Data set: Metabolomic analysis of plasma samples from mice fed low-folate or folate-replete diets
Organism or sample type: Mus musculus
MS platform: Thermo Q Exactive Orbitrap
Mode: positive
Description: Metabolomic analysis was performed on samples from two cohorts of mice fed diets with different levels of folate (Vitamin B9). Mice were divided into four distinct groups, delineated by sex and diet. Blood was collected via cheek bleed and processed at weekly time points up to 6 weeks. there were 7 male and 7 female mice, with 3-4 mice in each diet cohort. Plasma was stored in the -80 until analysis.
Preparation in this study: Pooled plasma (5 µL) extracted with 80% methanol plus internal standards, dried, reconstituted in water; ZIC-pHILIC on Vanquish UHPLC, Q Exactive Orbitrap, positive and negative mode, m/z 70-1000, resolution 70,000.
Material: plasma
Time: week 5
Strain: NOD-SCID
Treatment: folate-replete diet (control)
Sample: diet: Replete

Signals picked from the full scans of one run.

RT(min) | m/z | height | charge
13.66 | 84.081 | 1.3e6 | -
13.68 | 147.113 | 1.6e7 | 1
13.68 | 130.086 | 1.3e7 | 1
13.68 | 169.095 | 1.4e6 | -
13.68 | 191.077 | 1.2e6 | 1
13.68 | 155.127 | 1.0e6 | -
13.70 | 137.103 | 7.9e5 | -
14.14 | 197.101 | 9.0e5 | -
14.14 | 176.116 | 7.7e5 | -
14.16 | 175.119 | 5.6e7 | 1
14.18 | 185.127 | 6.7e6 | -
14.18 | 158.092 | 8.7e5 | -
14.18 | 130.098 | 7.1e5 | -
15.27 | 135.102 | 2.8e7 | -
15.75 | 257.933 | 7.9e5 | -
16.10 | 125.071 | 6.6e5 | -
16.38 | 135.102 | 2.7e7 | -
16.76 | 144.982 | 1.3e6 | -
16.78 | 214.091 | 1.8e6 | -
16.88 | 212.095 | 3.9e7 | 1
17.37 | 128.954 | 2.7e6 | -
17.63 | 250.051 | 2.4e6 | -
17.73 | 128.953 | 7.2e6 | -
17.79 | 118.086 | 1.2e6 | -
17.91 | 234.077 | 7.2e6 | 1
17.95 | 128.948 | 6.6e5 | -
17.99 | 157.084 | 4.9e6 | 1
17.99 | 212.033 | 2.1e6 | -
17.99 | 318.900 | 1.1e6 | -
17.99 | 424.864 | 9.7e5 | -
17.99 | 179.065 | 9.4e5 | -
17.99 | 658.774 | 8.1e5 | 1
17.99 | 314.902 | 7.3e5 | -
18.01 | 234.918 | 1.5e7 | 1
18.01 | 168.946 | 5.6e6 | 1
18.01 | 340.882 | 5.5e6 | 1
18.01 | 380.874 | 3.4e6 | 1
18.01 | 446.846 | 2.5e6 | 1
18.01 | 213.146 | 1.7e6 | -
18.01 | 552.811 | 1.5e6 | 1
18.01 | 486.838 | 1.5e6 | -
18.01 | 166.975 | 9.8e5 | -
18.01 | 402.882 | 9.7e5 | -
18.03 | 128.953 | 8.9e7 | 1
18.03 | 274.910 | 1.2e7 | 1
18.03 | 208.939 | 1.0e6 | -
18.03 | 252.928 | 7.3e5 | -
18.32 | 258.936 | 9.2e5 | -
18.32 | 324.908 | 7.1e5 | -
18.36 | 144.927 | 2.6e6 | -
18.36 | 112.980 | 7.3e5 | -
18.42 | 144.928 | 3.3e6 | -
18.50 | 160.901 | 2.4e6 | -
18.53 | 144.928 | 3.1e6 | -
18.55 | 176.875 | 1.1e6 | -
18.57 | 250.051 | 9.5e6 | 1
18.81 | 95.060 | 9.5e5 | -
18.87 | 88.076 | 7.9e5 | -
18.95 | 128.954 | 2.9e6 | -
18.97 | 144.982 | 1.1e6 | 1
19.03 | 172.133 | 7.9e5 | -
19.05 | 128.954 | 2.7e6 | -
19.07 | 73.065 | 3.0e6 | -
19.21 | 95.060 | 9.4e5 | -
19.25 | 135.102 | 3.0e7 | -
19.25 | 89.060 | 4.0e6 | -
19.25 | 73.065 | 3.2e6 | -
19.25 | 118.086 | 1.2e6 | 1
19.63 | 144.982 | 1.1e6 | -
19.67 | 128.954 | 2.1e6 | -
19.79 | 73.065 | 3.1e6 | -
19.85 | 212.095 | 4.7e7 | 1
19.85 | 102.055 | 7.2e5 | -
19.87 | 128.954 | 1.8e6 | -
19.87 | 95.060 | 8.7e5 | -
19.96 | 234.077 | 8.0e6 | -
